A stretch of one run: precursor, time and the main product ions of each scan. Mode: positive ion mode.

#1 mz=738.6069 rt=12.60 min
(90.9827, 8)
(138.0636, 8)
(141.1073, 8)
(146.9229, 8)
(162.0643, 9)
(164.9335, 10)
(166.1154, 9)
(184.9038, 7)
(207.0745, 8)
(227.1444, 7)
(231.2250, 7)
(261.2498, 9)
(313.3009, 8)
(319.2541, 8)
(327.2776, 8)
(336.2787, 9)
(373.1851, 10)
(413.3023, 9)
(445.3477, 8)
(481.4002, 10)
(515.2667, 8)
(571.1404, 7)
(592.9215, 7)
(657.8367, 9)
(675.9935, 7)
(694.7014, 8)
(736.3851, 12)
(738.6053, 100)

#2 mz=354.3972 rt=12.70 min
(97.1112, 7)
(113.1058, 11)
(116.1170, 7)
(144.1517, 6)
(149.1489, 9)
(150.9850, 6)
(151.1267, 8)
(159.0025, 6)
(159.1305, 6)
(170.1708, 7)
(172.1733, 6)
(181.0381, 6)
(186.2070, 7)
(187.1250, 6)
(205.1688, 7)
(215.1649, 7)
(233.0975, 8)
(235.7575, 7)
(241.1723, 10)
(242.2632, 8)
(247.1951, 6)
(256.1539, 6)
(284.3143, 64)
(285.3179, 21)
(289.2639, 8)
(313.0514, 6)
(313.2298, 7)
(354.3972, 100)

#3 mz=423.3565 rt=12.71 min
(109.1087, 24)
(119.0917, 9)
(123.1035, 10)
(126.9755, 8)
(129.0898, 8)
(137.1407, 11)
(146.9937, 9)
(147.1361, 13)
(161.0023, 8)
(165.1019, 100)
(166.1058, 15)
(171.0139, 12)
(173.0229, 15)
(175.0033, 10)
(179.1167, 9)
(181.0665, 10)
(187.0407, 11)
(189.0199, 9)
(191.1195, 13)
(203.0366, 17)
(203.1975, 10)
(205.1363, 34)
(208.1378, 8)
(217.1376, 11)
(219.1532, 9)
(231.1483, 9)
(232.1606, 8)
(240.0807, 9)

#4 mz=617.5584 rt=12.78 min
(95.0905, 38)
(107.0907, 21)
(111.1223, 22)
(121.1096, 32)
(131.0956, 20)
(149.1411, 33)
(175.1609, 20)
(245.2345, 22)
(248.9310, 20)
(261.2352, 23)
(263.2558, 29)
(265.2690, 20)
(289.9578, 21)
(303.2809, 23)
(333.2980, 28)
(337.2941, 47)
(338.2987, 22)
(339.3116, 30)
(414.0024, 22)
(415.9961, 25)
(456.0199, 25)
(476.0282, 23)
(478.0202, 48)
(525.5021, 21)
(540.0408, 100)
(558.0524, 90)
(599.5392, 33)
(615.5703, 46)

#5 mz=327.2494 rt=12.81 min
(67.9001, 5)
(95.0955, 5)
(109.0719, 4)
(115.9726, 5)
(124.0925, 4)
(155.0953, 4)
(165.1139, 4)
(186.2354, 4)
(187.1181, 4)
(197.1438, 5)
(207.1365, 7)
(207.2538, 4)
(208.1017, 4)
(210.8915, 4)
(215.9037, 9)
(231.1845, 5)
(235.9117, 6)
(238.8876, 5)
(243.8991, 6)
(245.8958, 5)
(256.2887, 4)
(256.9192, 4)
(283.0677, 5)
(284.3155, 5)
(285.1685, 4)
(303.9713, 4)
(325.2312, 11)
(327.2488, 100)

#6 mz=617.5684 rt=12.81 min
(105.0742, 19)
(126.0009, 17)
(145.1110, 21)
(167.1490, 19)
(189.1747, 16)
(243.2281, 15)
(289.2702, 20)
(307.2791, 16)
(331.9765, 24)
(333.2943, 43)
(335.2791, 18)
(337.2921, 88)
(339.3073, 21)
(349.3003, 16)
(359.3481, 15)
(393.9924, 36)
(413.9977, 31)
(416.0013, 21)
(456.0189, 21)
(476.0238, 36)
(478.0182, 33)
(519.4297, 15)
(540.0406, 100)
(540.0943, 15)
(558.0549, 25)
(599.5370, 54)
(600.5396, 38)
(615.5737, 52)

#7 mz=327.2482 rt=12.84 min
(74.0604, 6)
(111.0064, 5)
(115.9733, 9)
(116.1154, 5)
(124.0964, 5)
(135.1216, 7)
(136.1031, 5)
(139.0174, 6)
(158.9704, 6)
(165.1292, 5)
(202.8807, 5)
(206.9839, 5)
(215.8997, 9)
(215.9443, 5)
(232.8816, 7)
(233.9188, 5)
(240.1638, 5)
(243.2574, 5)
(243.8957, 10)
(245.0558, 5)
(246.8889, 5)
(254.1122, 5)
(261.9073, 8)
(263.9043, 5)
(283.1800, 8)
(325.2319, 17)
(325.3274, 5)
(327.2485, 100)

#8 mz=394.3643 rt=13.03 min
(95.0938, 1)
(108.0923, 1)
(117.9828, 1)
(133.0002, 1)
(133.1400, 1)
(134.1024, 14)
(135.1056, 2)
(136.1130, 1)
(143.0213, 1)
(145.0347, 1)
(146.1115, 1)
(158.9756, 1)
(160.0101, 1)
(173.0150, 1)
(182.2174, 1)
(186.9842, 1)
(206.1288, 1)
(215.0623, 1)
(229.1658, 1)
(322.2639, 3)
(323.2726, 3)
(324.2786, 2)
(332.0731, 1)
(333.9521, 1)
(336.8426, 1)
(349.2690, 1)
(361.3475, 1)
(394.3642, 100)

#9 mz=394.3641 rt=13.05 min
(134.1021, 17)
(135.1056, 2)
(322.2671, 4)
(323.2741, 4)
(324.2742, 1)
(394.3641, 100)

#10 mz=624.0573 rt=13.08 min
(476.0115, 4)
(478.0089, 7)
(540.0270, 16)
(558.0382, 4)
(622.0544, 100)

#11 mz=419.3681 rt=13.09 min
(107.9842, 11)
(121.1030, 9)
(123.9612, 11)
(125.0641, 10)
(142.0190, 10)
(152.9970, 9)
(153.0604, 100)
(154.0644, 22)
(155.0669, 12)
(160.9737, 11)
(173.0166, 10)
(173.1369, 12)
(201.1730, 10)
(202.1102, 9)
(218.0837, 10)
(243.1443, 11)
(248.2072, 9)
(248.8622, 12)
(285.0511, 9)
(285.1450, 14)
(338.1810, 10)
(351.0030, 9)
(365.2587, 14)
(375.2494, 9)
(381.2186, 12)
(384.3376, 13)
(393.2977, 12)
(417.2451, 9)

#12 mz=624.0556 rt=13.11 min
(478.0042, 6)
(540.0233, 16)
(558.0346, 6)
(622.0498, 100)

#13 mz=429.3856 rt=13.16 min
(135.0816, 21)
(140.0820, 9)
(147.1227, 12)
(149.1022, 22)
(159.1214, 15)
(163.1171, 42)
(165.0957, 100)
(167.0762, 9)
(175.0789, 11)
(175.1168, 18)
(177.0945, 36)
(177.1328, 11)
(178.1034, 10)
(179.1116, 20)
(191.1125, 43)
(191.1441, 9)
(204.1210, 20)
(205.1284, 46)
(206.1276, 11)
(219.1429, 13)
(247.1757, 11)
(257.1995, 12)
(303.2396, 16)
(381.9879, 9)
(402.3560, 11)
(427.3079, 17)
(427.3396, 18)
(429.3853, 19)

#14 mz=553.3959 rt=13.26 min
(123.1537, 7)
(167.0688, 5)
(180.9848, 6)
(190.9348, 6)
(199.0336, 6)
(203.7955, 5)
(245.2253, 5)
(250.9201, 5)
(262.2482, 6)
(263.1934, 5)
(287.0439, 5)
(295.9352, 6)
(311.8844, 6)
(312.1704, 5)
(313.1854, 100)
(314.1864, 24)
(315.1872, 10)
(327.2395, 6)
(329.3191, 6)
(419.2750, 6)
(429.3062, 5)
(449.2440, 6)
(487.3784, 5)
(488.4146, 6)
(495.1280, 5)
(550.6371, 11)
(551.3564, 15)
(553.3937, 26)

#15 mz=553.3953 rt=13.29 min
(133.0966, 8)
(141.0196, 9)
(198.9968, 7)
(241.2444, 9)
(255.1058, 8)
(262.2577, 8)
(263.2003, 13)
(264.2118, 9)
(313.1844, 100)
(313.2215, 10)
(314.1877, 22)
(315.1838, 12)
(321.1098, 9)
(321.2630, 8)
(323.2565, 8)
(327.2152, 9)
(332.0258, 8)
(346.2316, 8)
(385.3057, 14)
(386.3169, 19)
(429.3301, 8)
(498.2502, 8)
(538.4479, 8)
(549.2580, 8)
(550.6342, 16)
(551.3690, 9)
(551.6597, 8)
(553.3996, 50)

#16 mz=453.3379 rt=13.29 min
(149.1352, 7)
(181.0862, 5)
(182.1872, 8)
(184.1430, 6)
(187.0380, 100)
(188.0390, 18)
(192.1090, 5)
(194.2252, 8)
(195.1183, 5)
(205.0498, 7)
(214.0194, 7)
(220.2199, 6)
(226.2247, 6)
(232.1620, 6)
(237.9828, 6)
(243.1407, 5)
(295.1726, 5)
(344.2556, 7)
(355.0005, 5)
(365.9637, 6)
(368.2260, 5)
(391.2317, 5)
(400.6968, 5)
(409.2772, 5)
(413.1831, 6)
(413.2702, 10)
(435.6922, 5)
(453.3366, 22)

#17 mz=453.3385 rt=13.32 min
(187.0375, 100)
(188.0433, 17)
(189.0613, 4)
(205.0467, 5)
(213.0200, 4)
(223.1050, 4)
(243.2240, 4)
(301.1469, 5)
(319.1710, 4)
(323.2179, 4)
(330.2385, 5)
(396.2443, 5)
(412.3547, 4)
(426.3446, 4)
(451.2441, 5)
(453.3386, 25)

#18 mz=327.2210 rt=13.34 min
(115.9613, 7)
(140.9885, 6)
(142.1237, 5)
(160.9659, 5)
(166.1004, 5)
(186.2121, 8)
(192.8689, 9)
(195.8704, 5)
(202.8619, 11)
(215.8785, 7)
(215.9411, 6)
(217.9084, 5)
(218.8767, 6)
(220.8598, 7)
(229.1519, 5)
(230.9014, 5)
(233.8960, 9)
(234.8893, 5)
(235.8901, 11)
(238.8720, 6)
(243.8746, 9)
(245.8688, 11)
(251.9108, 7)
(256.2535, 10)
(256.8758, 5)
(261.8910, 7)
(325.2045, 6)
(327.2204, 100)

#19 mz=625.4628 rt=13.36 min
(290.9185, 5)
(319.2139, 4)
(413.9630, 4)
(455.9733, 7)
(475.9835, 5)
(477.9731, 10)
(478.9775, 5)
(539.9907, 17)
(540.9948, 7)
(558.0034, 7)
(559.0002, 8)
(560.0092, 4)
(622.0148, 100)
(623.0162, 48)
(623.3553, 6)
(625.4637, 23)

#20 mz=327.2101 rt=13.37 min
(109.0944, 5)
(115.9584, 5)
(118.9600, 7)
(140.9719, 5)
(152.9919, 5)
(169.0951, 5)
(186.2102, 6)
(192.8598, 7)
(194.8539, 5)
(199.8822, 5)
(210.8734, 5)
(213.0953, 5)
(215.8772, 21)
(223.0986, 5)
(225.1071, 5)
(232.8476, 5)
(233.8862, 18)
(234.8839, 7)
(235.8755, 7)
(235.8951, 6)
(238.8658, 8)
(240.8602, 6)
(243.8710, 7)
(251.8938, 7)
(261.8824, 9)
(325.1591, 6)
(325.1974, 15)
(327.2097, 100)

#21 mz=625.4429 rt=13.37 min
(269.9219, 4)
(289.9291, 4)
(319.2045, 11)
(331.9400, 5)
(393.9471, 4)
(394.9434, 4)
(415.9507, 4)
(455.9570, 8)
(475.9643, 8)
(477.9613, 6)
(478.9696, 4)
(539.9762, 17)
(540.9743, 7)
(557.9852, 5)
(558.9859, 6)
(621.9930, 100)
(622.9944, 58)
(623.3420, 8)
(625.4373, 18)

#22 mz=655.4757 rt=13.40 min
(158.9627, 14)
(171.0247, 7)
(174.9671, 7)
(175.0381, 7)
(202.0526, 9)
(223.1275, 9)
(236.9946, 9)
(245.2229, 8)
(257.0758, 8)
(259.9553, 7)
(261.2140, 16)
(263.2184, 8)
(283.1607, 7)
(285.8160, 8)
(303.2271, 7)
(324.2017, 9)
(331.1966, 8)
(335.2496, 7)
(375.2419, 100)
(376.2423, 46)
(379.4663, 8)
(401.2048, 11)
(419.1625, 8)
(429.3405, 8)
(432.7161, 10)
(652.5945, 7)
(653.4619, 7)
(655.4734, 12)

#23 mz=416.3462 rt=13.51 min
(91.0493, 10)
(123.0774, 11)
(135.0736, 7)
(135.1082, 7)
(150.0617, 17)
(151.0695, 100)
(152.0756, 17)
(153.1716, 8)
(164.0750, 9)
(173.0837, 8)
(175.0690, 7)
(178.0959, 9)
(187.1095, 7)
(190.8639, 8)
(191.0981, 32)
(201.0159, 7)
(205.1126, 11)
(219.1330, 9)
(225.0186, 7)
(264.2625, 10)
(284.0826, 9)
(306.2102, 7)
(369.2333, 7)
(373.2938, 9)
(374.2961, 7)
(399.0977, 7)
(413.2382, 7)
(416.3449, 20)

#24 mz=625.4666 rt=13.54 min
(290.9257, 5)
(317.2053, 4)
(393.9644, 5)
(415.9591, 6)
(455.9764, 5)
(475.9772, 4)
(477.9772, 18)
(478.9797, 7)
(539.9944, 22)
(541.0033, 5)
(558.0027, 7)
(622.0157, 100)
(623.0190, 53)
(623.3615, 14)
(625.4655, 6)

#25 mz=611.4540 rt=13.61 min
(123.0575, 6)
(182.7998, 5)
(249.0272, 5)
(254.2741, 5)
(275.9936, 5)
(302.1308, 4)
(309.1433, 5)
(315.2206, 5)
(319.2192, 54)
(319.2870, 5)
(319.3545, 5)
(320.2211, 7)
(333.1441, 4)
(333.2820, 5)
(338.3744, 6)
(360.1062, 5)
(363.3158, 5)
(363.3688, 4)
(373.0567, 4)
(376.0381, 6)
(393.0592, 5)
(529.7878, 4)
(541.2181, 5)
(609.1738, 6)
(609.2964, 5)
(609.4369, 7)
(609.4924, 4)
(611.4547, 100)

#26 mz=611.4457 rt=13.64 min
(93.0662, 8)
(164.1456, 7)
(177.0068, 8)
(217.0350, 9)
(217.1012, 7)
(223.1615, 7)
(242.8828, 7)
(243.1648, 6)
(268.8055, 9)
(274.0911, 6)
(278.8669, 7)
(293.2342, 7)
(315.1724, 8)
(315.2274, 6)
(319.2144, 100)
(320.2208, 25)
(321.2152, 7)
(327.2162, 7)
(329.2023, 8)
(333.2290, 6)
(364.9987, 10)
(374.2004, 7)
(413.0531, 7)
(417.2164, 6)
(441.3226, 6)
(494.7928, 10)
(506.1541, 7)
(611.4453, 88)

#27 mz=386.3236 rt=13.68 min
(97.0569, 12)
(102.1186, 9)
(109.0975, 14)
(147.1141, 9)
(149.1204, 11)
(158.9841, 10)
(183.0741, 10)
(188.1107, 11)
(191.0988, 14)
(201.0067, 10)
(216.0565, 9)
(219.0939, 9)
(244.1566, 9)
(245.0555, 9)
(256.1402, 10)
(278.2257, 10)
(300.2110, 11)
(303.2915, 11)
(312.2877, 15)
(327.1034, 12)
(328.7952, 9)
(338.2366, 10)
(338.3317, 9)
(341.1938, 13)
(343.1345, 10)
(347.0448, 13)
(372.2938, 12)
(386.3230, 100)

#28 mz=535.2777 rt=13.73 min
(97.0905, 11)
(139.0308, 12)
(159.9899, 11)
(201.8288, 12)
(208.8696, 15)
(228.0756, 12)
(243.2266, 15)
(280.8342, 12)
(288.7841, 12)
(290.7668, 15)
(307.7965, 22)
(336.7740, 14)
(351.2252, 14)
(354.9526, 11)
(361.7706, 11)
(363.7629, 17)
(381.7710, 32)
(397.3920, 11)
(397.7588, 11)
(403.2460, 13)
(406.7460, 28)
(408.7531, 19)
(415.7763, 11)
(426.7628, 15)
(427.7630, 13)
(453.7484, 24)
(532.3610, 11)
(535.2807, 100)

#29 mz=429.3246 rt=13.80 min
(95.0752, 8)
(139.0620, 10)
(149.0786, 8)
(159.0966, 11)
(163.0947, 20)
(164.0645, 25)
(165.0719, 100)
(166.0758, 13)
(175.0907, 9)
(176.0656, 8)
(177.0735, 25)
(179.0862, 9)
(186.0874, 8)
(187.0911, 11)
(189.1029, 11)
(191.0853, 30)
(205.0986, 32)
(219.1125, 9)
(233.1214, 8)
(275.1716, 14)
(289.1860, 14)
(316.0898, 7)
(317.2098, 8)
(331.2239, 9)
(373.2673, 10)
(427.2588, 14)
(427.2989, 9)
(429.3276, 11)

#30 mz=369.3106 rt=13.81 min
(95.0740, 43)
(105.0589, 38)
(107.0740, 32)
(109.0910, 38)
(119.0710, 35)
(123.1031, 33)
(131.0703, 21)
(133.0858, 31)
(135.1000, 49)
(135.1233, 14)
(145.0856, 14)
(147.0988, 100)
(148.1035, 19)
(149.1152, 28)
(159.0976, 17)
(161.1141, 68)
(163.1256, 14)
(173.1129, 19)
(175.1284, 25)
(187.1275, 19)
(193.1740, 15)
(229.1700, 19)
(243.1818, 18)
(259.2099, 30)
(273.2224, 19)
(305.1987, 14)
(327.1948, 30)
(369.3097, 50)

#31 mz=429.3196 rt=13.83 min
(62.0447, 5)
(109.0871, 8)
(136.0724, 10)
(137.0763, 7)
(139.0581, 6)
(149.0758, 14)
(153.0733, 5)
(163.0903, 17)
(164.0616, 33)
(164.8571, 6)
(165.0706, 100)
(166.0733, 14)
(172.1011, 5)
(175.0920, 7)
(177.0677, 10)
(177.1062, 8)
(191.0820, 9)
(201.1054, 6)
(201.1802, 5)
(205.0981, 16)
(219.1116, 11)
(219.1448, 5)
(247.1414, 10)
(271.1787, 5)
(279.2430, 5)
(285.1966, 5)
(303.1902, 5)
(429.3242, 11)

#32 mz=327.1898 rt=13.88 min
(115.9492, 16)
(116.9595, 16)
(117.9396, 15)
(119.9360, 13)
(156.9562, 11)
(170.9794, 17)
(186.2041, 28)
(194.8416, 13)
(199.8492, 12)
(202.8429, 11)
(205.8574, 14)
(210.1166, 14)
(210.8569, 12)
(221.8368, 13)
(222.8416, 11)
(228.8648, 17)
(230.8302, 19)
(230.8627, 20)
(233.8703, 12)
(235.8834, 12)
(238.8538, 25)
(243.8512, 15)
(251.8762, 11)
(253.0858, 11)
(255.8856, 14)
(325.0366, 12)
(325.1711, 16)
(327.1882, 100)

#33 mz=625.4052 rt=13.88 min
(125.9812, 10)
(167.9134, 5)
(175.0920, 7)
(249.9557, 7)
(256.1241, 5)
(291.9056, 6)
(319.1860, 67)
(320.1883, 17)
(325.8218, 6)
(329.2106, 8)
(332.9020, 5)
(333.9073, 6)
(336.9148, 5)
(395.9080, 6)
(455.9298, 6)
(457.9233, 7)
(476.9362, 7)
(483.4294, 6)
(495.2965, 5)
(539.9399, 13)
(540.9423, 10)
(557.9346, 9)
(621.9521, 100)
(622.0579, 7)
(622.9558, 39)
(623.2946, 18)
(623.3982, 6)
(625.4078, 21)

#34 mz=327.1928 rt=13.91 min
(91.8794, 8)
(115.9503, 17)
(116.9617, 11)
(129.0211, 8)
(129.0482, 8)
(167.9742, 8)
(192.8480, 9)
(202.8519, 10)
(210.8559, 8)
(211.0089, 8)
(215.1521, 8)
(215.8657, 10)
(217.8745, 9)
(218.1039, 11)
(219.8539, 7)
(230.8452, 11)
(235.8682, 14)
(240.8446, 14)
(241.0914, 9)
(243.0799, 9)
(243.8560, 14)
(243.8801, 8)
(245.0020, 10)
(245.8516, 8)
(270.1997, 8)
(283.1791, 10)
(325.1801, 13)
(327.1934, 100)

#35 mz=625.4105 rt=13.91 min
(82.9799, 8)
(99.9860, 8)
(176.9501, 10)
(180.0918, 9)
(195.0722, 8)
(223.9398, 9)
(319.1878, 87)
(320.1902, 44)
(321.1950, 10)
(321.2629, 9)
(327.3478, 8)
(329.2078, 11)
(352.9080, 8)
(353.9141, 15)
(391.9210, 11)
(394.9301, 11)
(455.9341, 18)
(475.9339, 13)
(475.9714, 14)
(477.9360, 33)
(479.9308, 10)
(539.9560, 18)
(557.9544, 9)
(621.9595, 100)
(622.9611, 82)
(623.3048, 31)
(623.3866, 16)
(625.4123, 43)

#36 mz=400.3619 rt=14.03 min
(117.9589, 9)
(121.1086, 7)
(122.9773, 7)
(131.0888, 8)
(133.0006, 7)
(133.9720, 8)
(158.9984, 8)
(162.1368, 8)
(172.1331, 14)
(227.9266, 7)
(230.1346, 7)
(230.9283, 7)
(248.0943, 7)
(262.9376, 8)
(269.1561, 7)
(273.2052, 8)
(284.2678, 8)
(285.1981, 9)
(285.9640, 8)
(310.2122, 9)
(315.9875, 7)
(329.2506, 7)
(329.8821, 10)
(338.7061, 8)
(345.2971, 7)
(352.8883, 8)
(398.0163, 8)
(400.3606, 100)

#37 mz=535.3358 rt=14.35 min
(98.9190, 20)
(164.9269, 21)
(252.2580, 17)
(264.2746, 58)
(265.2725, 17)
(287.9534, 16)
(290.7972, 16)
(318.8039, 19)
(323.8192, 15)
(349.0004, 22)
(381.8209, 38)
(392.0782, 17)
(406.8206, 21)
(408.7942, 16)
(409.7888, 18)
(412.7436, 18)
(436.4901, 16)
(444.8145, 18)
(449.2274, 17)
(453.7962, 16)
(471.8168, 22)
(482.0703, 17)
(495.2081, 19)
(509.3880, 17)
(522.6541, 18)
(532.4012, 17)
(533.3098, 16)
(535.3373, 100)

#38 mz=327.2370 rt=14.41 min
(102.9187, 9)
(115.9689, 16)
(117.9602, 12)
(169.0989, 9)
(180.9541, 8)
(186.2310, 12)
(190.9699, 9)
(192.8772, 13)
(193.0081, 10)
(210.8846, 23)
(211.1588, 9)
(215.8944, 27)
(217.8928, 9)
(220.8760, 8)
(222.8712, 12)
(228.8975, 12)
(233.9049, 35)
(234.9044, 8)
(235.9039, 12)
(238.8827, 20)
(239.8910, 8)
(243.8891, 31)
(245.8875, 13)
(253.9081, 23)
(261.8958, 9)
(263.8972, 17)
(325.2216, 18)
(327.2367, 100)

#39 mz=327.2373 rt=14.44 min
(109.1093, 5)
(117.9653, 9)
(134.9925, 5)
(136.9743, 5)
(162.9404, 8)
(168.8251, 7)
(174.9938, 8)
(180.9503, 5)
(182.9471, 6)
(187.2252, 5)
(210.8928, 7)
(215.8939, 13)
(220.8798, 7)
(222.8716, 7)
(224.8713, 6)
(228.9022, 13)
(233.9063, 15)
(236.9079, 7)
(240.8806, 5)
(243.8937, 8)
(245.8917, 8)
(251.9156, 8)
(256.8951, 13)
(257.9032, 5)
(261.9013, 5)
(320.0251, 5)
(325.2188, 18)
(327.2379, 100)

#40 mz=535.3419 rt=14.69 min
(46.0520, 12)
(153.9916, 12)
(168.0042, 14)
(174.1213, 13)
(175.0248, 12)
(187.1263, 13)
(190.9118, 15)
(245.0910, 16)
(280.2747, 16)
(284.9799, 13)
(293.8088, 16)
(301.2162, 12)
(305.0040, 12)
(313.0126, 16)
(318.7986, 20)
(329.2295, 15)
(334.8415, 14)
(344.0247, 14)
(349.3841, 12)
(354.3184, 21)
(354.8330, 25)
(355.3190, 27)
(369.3346, 12)
(370.3635, 15)
(381.8189, 22)
(410.8131, 16)
(451.7945, 20)
(535.3417, 100)

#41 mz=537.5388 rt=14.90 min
(97.9689, 5)
(109.1056, 7)
(188.1363, 5)
(208.8881, 5)
(249.7967, 5)
(264.2895, 5)
(298.9832, 5)
(315.1723, 6)
(318.8077, 10)
(341.2287, 5)
(341.3094, 5)
(354.3226, 9)
(355.3253, 8)
(356.3397, 8)
(363.8016, 8)
(369.3441, 13)
(373.2459, 5)
(381.8107, 8)
(382.3447, 5)
(391.0615, 6)
(397.8083, 6)
(405.1007, 5)
(444.8258, 6)
(488.7746, 6)
(491.0360, 5)
(534.3568, 5)
(535.3480, 24)
(537.5391, 100)

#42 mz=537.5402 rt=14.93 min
(83.1147, 9)
(146.9220, 11)
(167.0443, 10)
(190.9159, 9)
(213.1530, 10)
(218.9384, 9)
(268.9608, 9)
(284.3065, 8)
(311.2471, 10)
(336.8143, 12)
(340.2997, 11)
(343.0421, 9)
(343.8342, 11)
(346.3267, 9)
(354.3220, 11)
(355.3281, 22)
(356.3303, 15)
(363.8097, 15)
(369.3463, 14)
(370.3427, 9)
(373.2391, 9)
(382.8238, 13)
(407.2811, 11)
(410.8834, 14)
(426.8191, 14)
(535.3516, 42)
(535.4041, 9)
(537.5423, 100)

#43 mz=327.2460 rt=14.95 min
(115.9689, 11)
(117.9663, 18)
(158.9735, 7)
(192.8837, 7)
(210.8938, 17)
(212.1563, 9)
(212.8914, 11)
(215.9011, 14)
(217.8920, 18)
(219.8919, 7)
(220.8801, 11)
(221.8837, 12)
(222.8732, 11)
(228.9011, 23)
(230.8879, 14)
(233.9121, 15)
(235.9024, 11)
(238.8874, 9)
(240.8843, 7)
(243.8977, 13)
(245.8912, 14)
(251.9193, 7)
(258.8969, 6)
(261.9102, 14)
(262.9052, 17)
(263.9019, 10)
(325.2303, 15)
(327.2455, 100)

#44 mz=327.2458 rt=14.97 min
(46.0419, 7)
(98.9684, 11)
(117.9641, 11)
(125.0651, 7)
(126.9708, 9)
(142.9747, 8)
(163.1469, 7)
(192.8824, 9)
(195.8751, 7)
(210.8921, 16)
(215.9014, 14)
(217.8955, 16)
(220.8783, 16)
(228.9107, 10)
(230.8736, 28)
(232.8851, 10)
(233.9118, 21)
(235.9056, 11)
(238.8873, 26)
(240.8862, 15)
(243.8941, 7)
(245.9006, 13)
(251.9239, 8)
(253.9227, 9)
(256.9058, 7)
(261.9088, 10)
(325.2356, 26)
(327.2453, 100)

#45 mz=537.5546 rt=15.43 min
(135.1228, 10)
(147.1257, 11)
(174.1280, 12)
(174.1504, 9)
(187.1383, 11)
(234.0908, 10)
(253.1404, 9)
(271.9476, 9)
(273.8292, 11)
(280.8871, 11)
(318.8073, 9)
(318.8464, 10)
(340.3167, 21)
(341.3200, 9)
(354.3294, 23)
(355.3428, 12)
(355.3894, 9)
(369.3560, 14)
(381.8244, 10)
(408.8275, 17)
(438.8869, 9)
(453.8374, 9)
(458.8695, 10)
(471.8322, 14)
(475.8781, 10)
(484.8879, 9)
(535.3700, 54)
(537.5604, 100)

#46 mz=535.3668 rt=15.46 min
(93.0769, 15)
(113.1433, 19)
(199.1413, 24)
(266.1411, 15)
(289.8397, 15)
(301.2533, 17)
(316.2576, 17)
(318.8261, 16)
(321.1691, 18)
(325.8456, 16)
(334.8382, 14)
(336.8317, 21)
(340.3164, 17)
(343.2508, 16)
(354.3347, 16)
(355.3334, 21)
(356.2995, 30)
(363.8149, 31)
(369.2074, 16)
(369.3521, 33)
(374.8974, 15)
(380.2044, 14)
(408.8249, 20)
(426.8402, 20)
(430.1736, 15)
(497.2891, 15)
(533.4366, 17)
(535.3679, 100)

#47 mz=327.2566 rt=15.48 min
(65.0925, 9)
(116.9852, 16)
(119.0999, 8)
(128.0794, 7)
(147.8405, 9)
(156.9988, 7)
(192.8907, 16)
(210.8993, 23)
(215.9065, 14)
(216.0957, 8)
(217.9030, 17)
(220.8871, 16)
(222.8743, 9)
(228.9149, 17)
(232.8758, 11)
(233.9212, 17)
(234.9222, 11)
(235.9212, 8)
(238.8989, 11)
(243.9033, 13)
(245.9055, 15)
(251.9294, 8)
(256.9071, 13)
(258.9072, 8)
(261.9142, 7)
(262.9202, 12)
(325.2422, 27)
(327.2554, 100)

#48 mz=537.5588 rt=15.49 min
(186.9672, 6)
(187.1371, 14)
(188.1432, 7)
(200.1403, 6)
(204.9297, 6)
(215.1008, 6)
(274.8238, 6)
(280.2382, 6)
(284.3227, 7)
(301.2346, 8)
(304.8103, 6)
(336.8450, 7)
(340.3165, 6)
(354.3339, 7)
(355.3373, 15)
(356.3348, 6)
(370.8361, 6)
(373.2574, 8)
(381.8397, 7)
(383.8564, 6)
(401.3073, 6)
(426.8285, 8)
(438.3879, 6)
(477.8495, 7)
(516.3791, 8)
(534.8172, 7)
(535.3682, 36)
(537.5575, 100)

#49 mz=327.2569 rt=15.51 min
(114.9203, 9)
(115.9758, 13)
(118.9775, 11)
(192.8918, 20)
(194.8828, 8)
(207.1415, 8)
(210.9040, 8)
(210.9439, 8)
(215.9073, 26)
(217.9049, 8)
(219.9045, 8)
(220.8908, 12)
(228.9130, 12)
(230.8852, 18)
(230.9786, 10)
(232.8778, 15)
(233.9193, 19)
(234.9178, 11)
(235.9159, 17)
(238.8983, 22)
(243.9070, 15)
(251.9353, 8)
(256.9148, 10)
(260.9944, 8)
(261.9172, 23)
(263.9132, 8)
(325.2349, 29)
(327.2571, 100)

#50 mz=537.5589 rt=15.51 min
(183.1145, 9)
(187.1364, 8)
(199.1381, 18)
(208.9507, 8)
(233.0952, 8)
(234.1039, 9)
(281.1215, 8)
(282.9858, 10)
(308.9830, 9)
(318.8215, 16)
(340.3465, 9)
(343.2645, 11)
(344.2891, 9)
(354.3405, 11)
(354.8531, 11)
(355.3514, 8)
(356.3419, 9)
(356.3921, 10)
(363.8151, 8)
(370.3626, 30)
(372.9532, 9)
(377.0566, 8)
(381.8323, 10)
(426.8415, 10)
(449.0961, 9)
(510.2285, 9)
(535.3735, 42)
(537.5591, 100)

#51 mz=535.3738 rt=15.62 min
(158.9793, 9)
(169.0648, 8)
(199.1403, 11)
(199.9041, 9)
(205.1203, 9)
(229.8376, 9)
(233.0978, 8)
(241.0153, 8)
(273.1364, 8)
(273.8195, 7)
(284.9907, 9)
(317.8369, 8)
(318.8193, 16)
(319.8329, 8)
(325.2868, 8)
(325.8356, 13)
(327.2545, 10)
(329.2713, 7)
(340.3206, 16)
(354.3382, 12)
(355.3422, 15)
(360.3662, 10)
(370.2098, 9)
(381.8314, 13)
(415.2986, 8)
(424.8362, 7)
(426.8402, 8)
(535.3748, 100)

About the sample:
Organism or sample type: Homo sapiens
Acquired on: maXis
Preparation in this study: C18 reversed-phase LC-MS/MS, positive polarity, maXis instrument.
Run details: material: stool; method: C18 LC-MS/MS, positive mode, maXis; clinical group: inflammatory bowel disease
Dataset: IBD Biobank Stool Samples - C18-LC-MS/MS Positive Polarity
Accession: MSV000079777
